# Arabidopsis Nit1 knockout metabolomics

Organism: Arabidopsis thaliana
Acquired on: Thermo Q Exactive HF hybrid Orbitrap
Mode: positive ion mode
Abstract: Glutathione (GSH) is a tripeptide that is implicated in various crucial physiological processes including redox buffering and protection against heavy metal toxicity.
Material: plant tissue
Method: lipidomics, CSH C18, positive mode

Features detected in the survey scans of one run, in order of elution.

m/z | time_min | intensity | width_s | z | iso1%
870.6963 | 7.51 | 1.2e6 | 4 | - | -
645.5436 | 7.51 | 9.2e5 | 7 | 1 | 36
640.5884 | 7.51 | 9.1e5 | 4 | 1 | 38
788.6047 | 7.51 | 9.0e5 | 4 | 1 | 71
541.4599 | 7.51 | 6.0e5 | 4 | 1 | 52
1031.7301 | 7.51 | 5.2e5 | 3 | 1 | 63
828.6492 | 7.51 | 3.4e5 | 4 | - | -
279.1528 | 7.53 | 6.5e5 | 4 | - | -
214.0341 | 7.53 | 3.6e5 | 8 | - | -
647.4599 | 7.55 | 1.9e6 | 4 | 1 | 52
620.5772 | 7.55 | 1.5e6 | 4 | 1 | 60
692.6564 | 7.55 | 6.9e5 | 4 | 1 | 60
714.6388 | 7.55 | 5.8e5 | 4 | - | -
802.6333 | 7.55 | 3.8e5 | 4 | 1 | 65
595.4729 | 7.55 | 3.4e5 | 4 | 1 | 62
411.7862 | 7.55 | 3.3e5 | 3 | 2 | 52
688.6227 | 7.56 | 3.9e6 | 4 | 1 | 47
680.5989 | 7.56 | 1.3e6 | 4 | - | -
436.3425 | 7.56 | 3.9e5 | 14 | 1 | 38
685.5541 | 7.56 | 3.4e5 | 4 | 1 | 45
325.2210 | 7.56 | 3.2e5 | 12 | - | -
856.7255 | 7.58 | 5.1e5 | 5 | 1 | 62
744.5938 | 7.58 | 4.8e5 | 4 | 1 | 59
878.7073 | 7.58 | 8.5e5 | 4 | 1 | 54
226.9516 | 7.59 | 5.6e5 | 11 | - | -
706.6338 | 7.59 | 4.0e5 | 4 | 1 | 39
214.1091 | 7.59 | 3.4e5 | 8 | - | -
214.1019 | 7.60 | 1.3e6 | 10 | - | -
780.6304 | 7.60 | 8.5e5 | 11 | 1 | 61
317.1153 | 7.60 | 6.0e5 | 10 | - | -
216.9231 | 7.60 | 4.8e5 | 9 | - | -
785.5858 | 7.60 | 4.5e5 | 5 | 1 | 65
684.6513 | 7.60 | 4.0e5 | 4 | 1 | 47
279.1776 | 7.60 | 3.4e5 | 11 | - | -
413.2668 | 7.61 | 2.4e6 | 10 | 1 | 27
302.1449 | 7.61 | 1.6e6 | 11 | - | -
146.0637 | 7.63 | 3.3e5 | 8 | - | -
350.2547 | 7.64 | 8.2e5 | 238 | 1 | 23
876.6471 | 7.64 | 6.3e5 | 4 | 1 | 55
214.0708 | 7.64 | 4.4e5 | 4 | - | -
898.6283 | 7.64 | 4.0e5 | 3 | - | -
671.5597 | 7.64 | 5.7e5 | 3 | 1 | 38
413.8019 | 7.64 | 4.2e5 | 7 | - | -
675.5699 | 7.64 | 4.1e5 | 3 | 1 | 45
847.6439 | 7.65 | 3.1e6 | 3 | 1 | 56
908.7342 | 7.65 | 6.7e5 | 3 | 1 | 61
722.6005 | 7.65 | 4.3e5 | 6 | - | -
842.6887 | 7.66 | 3.1e6 | 3 | 1 | 54
854.6644 | 7.66 | 2.3e6 | 4 | 1 | 52
209.0811 | 7.66 | 9.7e5 | 4 | - | -
425.3784 | 7.66 | 7.8e5 | 3 | 1 | 27
716.6410 | 7.66 | 6.8e5 | 4 | 1 | 39
670.6146 | 7.66 | 6.2e5 | 3 | 1 | 51
383.3679 | 7.66 | 5.5e5 | 4 | 1 | 30
587.5044 | 7.66 | 5.1e5 | 3 | - | -
653.5879 | 7.66 | 5.0e5 | 3 | 1 | 54
635.5773 | 7.66 | 4.6e5 | 3 | 1 | 47
666.6047 | 7.66 | 4.5e5 | 4 | 1 | 59
407.3678 | 7.66 | 4.2e5 | 4 | 1 | 30
750.6306 | 7.66 | 3.6e5 | 7 | - | -
822.6237 | 7.66 | 3.3e5 | 4 | 1 | 68
899.6048 | 7.66 | 5.1e5 | 4 | 1 | 77
934.7338 | 7.66 | 3.2e5 | 3 | 1 | 53
558.5255 | 7.67 | 4.3e5 | 4 | 1 | 49
192.1632 | 7.68 | 6.3e5 | 4 | 2 | 13
192.1688 | 7.68 | 3.8e5 | 4 | - | -
192.4140 | 7.68 | 3.8e5 | 4 | - | -
207.1586 | 7.68 | 3.2e5 | 4 | - | -
751.6398 | 7.69 | 2.5e6 | 4 | 1 | 60
766.6525 | 7.69 | 6.2e5 | 4 | 1 | 65
130.1615 | 7.69 | 3.5e5 | 7 | - | -
151.0756 | 7.69 | 1.2e6 | 4 | 1 | 6
772.2748 | 7.70 | 5.5e5 | 4 | 3 | 83
773.2763 | 7.70 | 3.9e5 | 4 | - | -
532.4404 | 7.70 | 3.6e5 | 19 | 1 | 51
774.2754 | 7.70 | 3.3e5 | 4 | 1 | 51
886.7361 | 7.71 | 1.5e6 | 3 | 1 | 44
872.6181 | 7.71 | 9.2e5 | 6 | 1 | 58
852.6384 | 7.71 | 6.4e5 | 5 | 1 | 28
522.5617 | 7.71 | 4.9e5 | 3 | 1 | 35
753.6466 | 7.71 | 4.3e5 | 4 | - | -
212.0747 | 7.71 | 4.0e5 | 29 | - | -
1130.2960 | 7.71 | 3.6e5 | 4 | 1 | 82
550.4178 | 7.71 | 3.3e5 | 5 | 1 | 56
908.7176 | 7.72 | 1.5e6 | 3 | 1 | 52
789.5948 | 7.72 | 1.0e6 | 5 | 1 | 52
749.6241 | 7.72 | 3.4e5 | 6 | - | -
425.8022 | 7.72 | 3.2e5 | 3 | 2 | 27
613.5719 | 7.72 | 1.7e6 | 4 | 1 | 48
409.3835 | 7.72 | 1.7e6 | 3 | 1 | 34
893.2457 | 7.72 | 9.2e5 | 3 | 1 | 68
892.2450 | 7.72 | 9.1e5 | 3 | - | -
630.5985 | 7.72 | 8.6e5 | 3 | 1 | 56
546.5261 | 7.72 | 5.4e5 | 3 | 1 | 42
769.4893 | 7.72 | 5.1e5 | 7 | 1 | 46
448.8412 | 7.72 | 5.0e5 | 4 | 2 | 85
882.0292 | 7.72 | 3.8e5 | 3 | 2 | 122
653.5643 | 7.74 | 9.4e5 | 4 | 1 | 43
895.0363 | 7.74 | 3.2e5 | 3 | 2 | 99
633.5442 | 7.77 | 9.3e5 | 4 | 1 | 46
628.5888 | 7.77 | 3.7e5 | 4 | - | -
646.5936 | 7.78 | 5.7e5 | 4 | 1 | 54
392.7785 | 7.78 | 3.3e5 | 6 | - | -
216.9231 | 7.80 | 4.5e5 | 7 | - | -
214.1092 | 7.80 | 3.8e5 | 3 | - | -
784.5500 | 7.80 | 1.1e6 | 7 | 1 | 47
722.6461 | 7.80 | 4.1e5 | 4 | 1 | 50
835.6438 | 7.81 | 2.8e6 | 4 | 1 | 54
830.6885 | 7.81 | 1.6e6 | 5 | 1 | 51
727.6009 | 7.81 | 3.1e5 | 3 | 1 | 64
214.0312 | 7.82 | 3.9e5 | 10 | - | -
534.4227 | 7.82 | 3.7e5 | 4 | - | -
279.1775 | 7.82 | 3.1e5 | 13 | - | -
395.3678 | 7.83 | 5.8e5 | 5 | - | -
323.1971 | 7.83 | 3.9e5 | 20 | 1 | 29
130.1614 | 7.86 | 3.8e5 | 13 | - | -
782.6459 | 7.86 | 1.1e6 | 4 | 1 | 56
575.5045 | 7.86 | 9.0e5 | 4 | 1 | 37
1007.7304 | 7.86 | 4.8e5 | 4 | 1 | 77
536.4389 | 7.86 | 4.6e5 | 4 | 1 | 56
425.2901 | 7.86 | 4.0e5 | 3 | - | -
877.6320 | 7.86 | 3.8e5 | 4 | 1 | 56
436.3426 | 7.86 | 3.5e5 | 13 | - | -
668.6564 | 7.87 | 3.9e6 | 4 | 1 | 41
397.3835 | 7.87 | 3.0e6 | 4 | 1 | 29
690.6388 | 7.87 | 1.3e6 | 4 | 1 | 47
1002.7749 | 7.87 | 1.3e6 | 4 | 1 | 65
854.6648 | 7.87 | 1.1e6 | 3 | 1 | 62
732.6487 | 7.87 | 6.9e5 | 6 | 1 | 49
710.6670 | 7.89 | 1.8e6 | 4 | 1 | 50
595.4732 | 7.89 | 1.2e6 | 3 | 1 | 55
680.6565 | 7.89 | 6.7e5 | 3 | 1 | 46
1032.8402 | 7.89 | 4.1e5 | 5 | 1 | 82
846.6964 | 7.89 | 3.5e5 | 3 | 1 | 51
586.5930 | 7.89 | 3.2e5 | 3 | 1 | 46
597.4890 | 7.89 | 1.1e6 | 3 | 1 | 52
747.6085 | 7.89 | 6.8e5 | 4 | 1 | 42
749.6233 | 7.89 | 4.0e5 | 7 | - | -
896.6747 | 7.89 | 3.2e5 | 4 | 1 | 68
214.0743 | 7.90 | 6.7e5 | 32 | - | -
214.0708 | 7.91 | 4.2e5 | 7 | - | -
131.1627 | 7.92 | 1.9e6 | 2 | - | -
129.1024 | 7.92 | 5.3e5 | 31 | - | -
214.1457 | 7.92 | 3.6e5 | 11 | - | -
789.6180 | 7.93 | 6.5e5 | 3 | 1 | 51
285.0100 | 7.93 | 3.2e5 | 2 | - | -
957.2723 | 7.94 | 2.7e6 | 4 | 1 | 81
934.2703 | 7.94 | 2.0e6 | 3 | 1 | 67
933.2724 | 7.94 | 1.9e6 | 3 | - | -
226.5610 | 7.94 | 1.8e6 | 3 | - | -
226.8111 | 7.94 | 1.6e6 | 3 | - | -
227.0606 | 7.94 | 1.4e6 | 3 | 2 | 23
226.5683 | 7.94 | 1.1e6 | 3 | - | -
907.3672 | 7.94 | 1.1e6 | 4 | - | -
907.3456 | 7.94 | 1.1e6 | 3 | 1 | 89
908.3652 | 7.94 | 1.1e6 | 3 | 1 | 54
226.8184 | 7.94 | 9.5e5 | 3 | - | -
227.0679 | 7.94 | 9.1e5 | 3 | - | -
907.1550 | 7.94 | 8.9e5 | 3 | 1 | 90
227.3105 | 7.94 | 8.3e5 | 3 | - | -
784.6616 | 7.94 | 6.7e5 | 4 | 1 | 61
891.2386 | 7.94 | 6.1e5 | 3 | 1 | 88
227.3177 | 7.94 | 5.1e5 | 3 | - | -
977.3387 | 7.94 | 4.3e5 | 3 | 1 | 91
976.3387 | 7.94 | 3.4e5 | 3 | - | -
216.9230 | 7.95 | 5.1e5 | 8 | - | -
922.5650 | 7.95 | 3.3e5 | 3 | - | -
135.0839 | 7.95 | 3.2e5 | 3 | - | -
317.1153 | 7.96 | 4.6e5 | 10 | - | -
226.9516 | 7.96 | 6.0e5 | 8 | - | -
1037.7934 | 7.96 | 4.6e5 | 8 | - | -
186.0546 | 7.96 | 3.3e5 | 3 | - | -
842.6654 | 8.00 | 5.2e5 | 4 | 1 | 57
413.2667 | 8.01 | 2.5e6 | 8 | 1 | 27
922.7332 | 8.02 | 3.0e6 | 4 | 1 | 54
900.7514 | 8.02 | 2.4e6 | 5 | 1 | 58
878.5205 | 8.02 | 7.6e5 | 4 | 2 | 168
308.2077 | 8.02 | 5.1e5 | 6 | - | -
279.1772 | 8.02 | 3.9e5 | 11 | - | -
626.5513 | 8.02 | 3.5e5 | 3 | 1 | 46
719.5809 | 8.02 | 3.4e5 | 3 | 1 | 49
738.6986 | 8.02 | 3.3e5 | 4 | 1 | 67
867.6490 | 8.03 | 8.6e5 | 3 | 1 | 57
722.6461 | 8.03 | 6.8e5 | 4 | 1 | 47
862.6934 | 8.04 | 1.8e6 | 4 | 1 | 57
784.6614 | 8.04 | 1.1e6 | 4 | 1 | 59
279.1528 | 8.04 | 8.1e5 | 3 | - | -
409.3833 | 8.04 | 6.6e5 | 4 | 1 | 33
623.6826 | 8.04 | 4.0e5 | 3 | - | -
371.2410 | 8.04 | 3.5e5 | 19 | - | -
823.6435 | 8.06 | 1.3e6 | 7 | 1 | 50
705.5187 | 8.06 | 8.5e5 | 7 | - | -
864.7002 | 8.06 | 3.7e5 | 4 | - | -
625.5777 | 8.07 | 3.9e6 | 3 | 1 | 49
818.6880 | 8.07 | 3.4e6 | 3 | 1 | 52
819.6274 | 8.07 | 2.8e6 | 6 | 1 | 57
663.5337 | 8.07 | 1.8e6 | 5 | 1 | 56
670.6377 | 8.07 | 1.4e6 | 5 | 1 | 54
383.3678 | 8.07 | 1.3e6 | 4 | - | -
160.6480 | 8.07 | 9.7e5 | 3 | - | -
715.5471 | 8.07 | 9.4e5 | 6 | 1 | 48
883.0375 | 8.07 | 7.7e5 | 3 | 2 | 111
669.6155 | 8.07 | 6.6e5 | 5 | - | -
160.6523 | 8.07 | 6.0e5 | 3 | - | -
151.8888 | 8.07 | 6.0e5 | 3 | - | -
160.8988 | 8.07 | 4.1e5 | 3 | - | -
151.8927 | 8.07 | 3.8e5 | 3 | - | -
161.8868 | 8.07 | 3.7e5 | 5 | - | -
198.1770 | 8.07 | 3.1e5 | 3 | - | -
247.1669 | 8.09 | 6.5e5 | 251 | - | -
197.0811 | 8.09 | 4.7e5 | 4 | - | -
384.3714 | 8.09 | 3.9e5 | 4 | - | -
830.6881 | 8.09 | 3.1e5 | 3 | - | -
130.1619 | 8.09 | 4.4e5 | 4 | - | -
479.3934 | 8.11 | 4.3e5 | 12 | - | -
706.5220 | 8.11 | 3.4e5 | 6 | - | -
749.6244 | 8.12 | 5.8e5 | 3 | 1 | 62
925.7111 | 8.12 | 4.4e5 | 4 | 1 | 63
708.6301 | 8.14 | 4.7e5 | 4 | 1 | 51
849.6594 | 8.14 | 3.8e5 | 4 | 1 | 59
830.6639 | 8.14 | 3.7e5 | 4 | 1 | 59
436.3428 | 8.14 | 3.1e5 | 11 | 1 | 25
214.1057 | 8.15 | 5.9e5 | 24 | - | -
214.1474 | 8.15 | 4.3e5 | 21 | - | -
216.9231 | 8.16 | 5.4e5 | 6 | - | -
226.9517 | 8.16 | 7.6e5 | 7 | - | -
413.2669 | 8.17 | 2.6e6 | 6 | 1 | 25
547.5096 | 8.17 | 7.8e5 | 4 | 1 | 51
317.1153 | 8.17 | 4.6e5 | 7 | - | -
569.4913 | 8.17 | 3.3e5 | 3 | - | -
698.6459 | 8.19 | 3.5e5 | 4 | - | -
703.6015 | 8.19 | 3.5e5 | 4 | 1 | 55
716.6530 | 8.20 | 1.9e6 | 4 | 1 | 47
142.0042 | 8.20 | 3.5e5 | 27 | - | -
214.0742 | 8.21 | 6.4e5 | 29 | - | -
967.2654 | 8.21 | 5.9e5 | 3 | - | -
214.0344 | 8.21 | 3.7e5 | 9 | - | -
694.6724 | 8.23 | 3.7e6 | 4 | 1 | 44
236.1679 | 8.23 | 2.3e6 | 62 | - | -
966.2646 | 8.23 | 6.3e5 | 4 | - | -
968.2644 | 8.23 | 6.1e5 | 4 | 1 | 60
644.5982 | 8.23 | 4.2e5 | 2 | 1 | 35
720.6517 | 8.23 | 4.2e5 | 3 | 1 | 44
279.1415 | 8.23 | 4.2e5 | 56 | - | -
409.3835 | 8.23 | 3.8e5 | 3 | 1 | 43
784.5500 | 8.23 | 3.5e5 | 3 | 1 | 45
598.4919 | 8.24 | 1.2e6 | 5 | - | -
846.2944 | 8.24 | 7.7e5 | 3 | 1 | 86
338.3422 | 8.24 | 3.5e5 | 6 | - | -
597.4889 | 8.26 | 2.4e6 | 5 | - | -
599.5039 | 8.26 | 6.1e5 | 4 | 1 | 41
694.6357 | 8.26 | 4.4e5 | 3 | 1 | 50
130.1614 | 8.26 | 4.2e5 | 12 | - | -
765.0102 | 8.26 | 4.0e5 | 3 | 2 | 78
492.4055 | 8.26 | 3.4e5 | 7 | 1 | 37
595.4713 | 8.27 | 5.5e5 | 4 | - | -
194.1215 | 8.27 | 4.3e5 | 8 | - | -
532.4405 | 8.27 | 3.8e5 | 10 | - | -
616.5394 | 8.27 | 3.7e5 | 4 | - | -
876.7092 | 8.27 | 3.2e5 | 3 | 1 | 52
883.0370 | 8.28 | 3.5e5 | 3 | 2 | 105
425.3783 | 8.29 | 2.4e6 | 3 | 1 | 33
698.6445 | 8.29 | 1.9e6 | 3 | 1 | 51
401.2903 | 8.29 | 1.8e6 | 4 | 1 | 21
681.6175 | 8.29 | 1.3e6 | 2 | 1 | 53
407.3678 | 8.29 | 1.2e6 | 3 | 1 | 32
209.0811 | 8.29 | 1.2e6 | 3 | - | -
615.5358 | 8.29 | 8.7e5 | 4 | - | -
540.4560 | 8.29 | 7.5e5 | 5 | - | -
134.3585 | 8.29 | 7.3e5 | 5 | - | -
878.6624 | 8.29 | 6.7e5 | 4 | 1 | 51
583.4431 | 8.29 | 6.1e5 | 6 | - | -
134.1069 | 8.29 | 4.9e5 | 7 | - | -
853.6326 | 8.29 | 4.4e5 | 3 | 1 | 52
444.3756 | 8.29 | 4.4e5 | 7 | - | -
134.1101 | 8.29 | 3.2e5 | 6 | - | -
812.5814 | 8.29 | 3.2e5 | 3 | - | -
208.1722 | 8.29 | 3.2e5 | 3 | - | -
663.6087 | 8.29 | 1.4e6 | 3 | 1 | 45
768.7234 | 8.29 | 7.2e5 | 3 | 1 | 52
268.7207 | 8.29 | 7.0e5 | 5 | - | -
413.3208 | 8.29 | 6.7e5 | 4 | - | -
231.2109 | 8.30 | 5.6e5 | 5 | - | -
393.2911 | 8.30 | 4.8e5 | 15 | - | -
553.4413 | 8.31 | 2.2e6 | 5 | 1 | 51
177.1641 | 8.31 | 1.1e6 | 5 | 1 | 23
391.3362 | 8.31 | 1.0e6 | 5 | 1 | 31
134.3618 | 8.31 | 4.7e5 | 5 | - | -
445.3827 | 8.31 | 4.3e5 | 4 | - | -
595.4896 | 8.31 | 4.3e5 | 4 | 1 | 61
457.3835 | 8.31 | 4.1e5 | 6 | - | -
325.2896 | 8.31 | 3.9e5 | 5 | - | -
724.6615 | 8.31 | 3.6e5 | 4 | 1 | 71
180.1597 | 8.31 | 3.1e5 | 5 | - | -
268.2189 | 8.32 | 1.3e6 | 5 | - | -
203.1797 | 8.32 | 8.1e5 | 5 | 1 | 21
214.0349 | 8.32 | 3.2e5 | 8 | - | -
214.1485 | 8.33 | 3.3e5 | 8 | - | -
766.6509 | 8.34 | 6.9e5 | 4 | 1 | 60
698.6616 | 8.34 | 3.0e6 | 3 | 1 | 52
858.7212 | 8.34 | 2.8e6 | 4 | 1 | 60
749.6240 | 8.34 | 1.4e6 | 4 | 1 | 60
863.6750 | 8.34 | 1.3e6 | 4 | 1 | 57
179.1645 | 8.34 | 7.7e5 | 3 | - | -
341.3210 | 8.34 | 5.8e5 | 3 | - | -
179.1696 | 8.34 | 4.8e5 | 4 | - | -
179.4153 | 8.34 | 4.3e5 | 3 | - | -
327.3051 | 8.34 | 3.7e5 | 3 | - | -
381.3522 | 8.34 | 3.7e5 | 2 | 1 | 18
217.1952 | 8.34 | 3.4e5 | 3 | - | -
477.4464 | 8.34 | 3.4e5 | 4 | - | -
743.6829 | 8.34 | 3.2e5 | 2 | 1 | 25
676.6041 | 8.35 | 2.0e6 | 4 | 1 | 54
850.6191 | 8.35 | 8.2e5 | 3 | 1 | 82
737.6010 | 8.35 | 6.1e5 | 3 | 1 | 49
663.4545 | 8.35 | 4.2e5 | 2 | - | -
214.1021 | 8.38 | 1.4e6 | 44 | - | -
214.0331 | 8.38 | 3.8e5 | 2 | - | -
698.5884 | 8.39 | 1.4e6 | 4 | 1 | 56
867.5348 | 8.39 | 4.8e5 | 2 | 2 | 97
167.0341 | 8.40 | 3.8e5 | 3 | - | -
637.5928 | 8.40 | 3.5e5 | 3 | - | -
735.5440 | 8.40 | 3.3e5 | 3 | 1 | 33
889.6901 | 8.40 | 3.1e5 | 3 | - | -
981.3258 | 8.41 | 2.2e6 | 3 | 1 | 69
1031.2906 | 8.41 | 2.2e6 | 4 | 1 | 84
409.3833 | 8.41 | 1.9e6 | 3 | 1 | 31
245.3154 | 8.41 | 1.7e6 | 3 | - | -
1008.2911 | 8.41 | 1.7e6 | 4 | 1 | 100
245.0735 | 8.41 | 1.1e6 | 3 | - | -
245.3236 | 8.41 | 1.0e6 | 3 | - | -
245.5731 | 8.41 | 9.8e5 | 3 | 2 | 26
965.2546 | 8.41 | 7.6e5 | 3 | 1 | 83
131.1625 | 8.42 | 2.2e6 | 4 | - | -
245.0654 | 8.42 | 1.9e6 | 3 | - | -
245.5650 | 8.42 | 1.6e6 | 3 | 2 | 30
1007.2903 | 8.42 | 1.6e6 | 4 | - | -
245.8149 | 8.42 | 9.4e5 | 3 | 2 | 17
1052.3572 | 8.42 | 7.8e5 | 3 | 1 | 45
1051.3579 | 8.42 | 7.1e5 | 3 | - | -
245.8230 | 8.42 | 6.1e5 | 3 | - | -
304.2125 | 8.42 | 3.9e5 | 6 | - | -
163.1331 | 8.42 | 1.9e6 | 92 | - | -
981.3722 | 8.42 | 1.0e6 | 3 | - | -
1050.3573 | 8.42 | 4.8e5 | 4 | - | -
714.6561 | 8.44 | 7.8e5 | 4 | 1 | 61
869.6647 | 8.45 | 1.7e6 | 3 | 1 | 60
864.7068 | 8.46 | 2.3e6 | 3 | 1 | 68
658.6145 | 8.46 | 4.3e5 | 4 | 1 | 42
756.9937 | 8.46 | 3.8e5 | 3 | 2 | 123
718.6697 | 8.48 | 4.8e5 | 4 | 1 | 42
696.6878 | 8.49 | 7.8e5 | 4 | 1 | 50
214.1448 | 8.50 | 3.8e5 | 30 | - | -
795.6301 | 8.52 | 3.1e6 | 4 | 1 | 61
911.6540 | 8.52 | 7.7e5 | 5 | 1 | 74
839.6679 | 8.52 | 4.6e5 | 4 | - | -
917.7349 | 8.52 | 4.1e5 | 4 | - | -
197.0810 | 8.52 | 4.1e5 | 3 | - | -
960.8033 | 8.52 | 3.6e5 | 3 | 1 | 60
840.6849 | 8.52 | 3.5e5 | 5 | 1 | 64
918.7532 | 8.52 | 5.2e5 | 4 | 1 | 67
240.2688 | 8.55 | 6.8e5 | 4 | 1 | 20
276.1993 | 8.55 | 3.8e5 | 28 | - | -
599.5045 | 8.58 | 8.9e5 | 4 | 1 | 27
597.4887 | 8.58 | 8.2e5 | 4 | 1 | 45
522.5619 | 8.58 | 4.0e5 | 4 | 1 | 35
768.6605 | 8.58 | 3.3e5 | 6 | 1 | 35
957.6471 | 8.60 | 3.7e5 | 3 | 1 | 82
194.1214 | 8.60 | 3.2e5 | 18 | - | -
766.6509 | 8.61 | 1.4e6 | 7 | 1 | 47
187.0578 | 8.61 | 9.4e5 | 226 | 1 | 18
191.0707 | 8.61 | 8.5e5 | 9 | - | -
710.6458 | 8.61 | 8.0e5 | 3 | 1 | 63
279.1775 | 8.61 | 4.6e5 | 44 | - | -
279.1739 | 8.61 | 3.9e5 | 6 | - | -
436.3425 | 8.61 | 3.6e5 | 18 | - | -
371.2409 | 8.61 | 3.4e5 | 19 | - | -
715.6012 | 8.61 | 3.3e5 | 2 | 1 | 60
747.6081 | 8.61 | 3.3e5 | 4 | - | -
771.6048 | 8.61 | 3.3e5 | 5 | - | -
871.5735 | 8.62 | 4.3e5 | 2 | - | -
214.1021 | 8.63 | 1.4e6 | 29 | - | -
214.1056 | 8.63 | 5.4e5 | 20 | - | -
941.6532 | 8.64 | 9.0e5 | 5 | 1 | 52
135.0839 | 8.64 | 3.3e5 | 4 | - | -
851.6742 | 8.66 | 3.5e5 | 3 | 1 | 53
675.5910 | 8.68 | 1.6e6 | 3 | 1 | 47
670.6358 | 8.68 | 7.8e5 | 3 | 1 | 51
716.6724 | 8.68 | 7.0e5 | 4 | 1 | 48
1040.2831 | 8.68 | 6.7e5 | 3 | 1 | 93
635.5982 | 8.68 | 4.3e5 | 3 | 1 | 37
150.0269 | 8.69 | 3.0e6 | 10 | - | -
1016.8476 | 8.70 | 4.6e5 | 4 | 1 | 67
279.1414 | 8.71 | 3.6e5 | 23 | - | -
750.6308 | 8.71 | 6.2e5 | 4 | - | -
773.6212 | 8.72 | 3.5e6 | 4 | 1 | 48
751.6388 | 8.72 | 1.6e6 | 4 | 1 | 59
772.6143 | 8.72 | 9.6e5 | 6 | - | -
789.5950 | 8.72 | 8.7e5 | 4 | 1 | 66
279.1739 | 8.72 | 3.4e5 | 7 | - | -
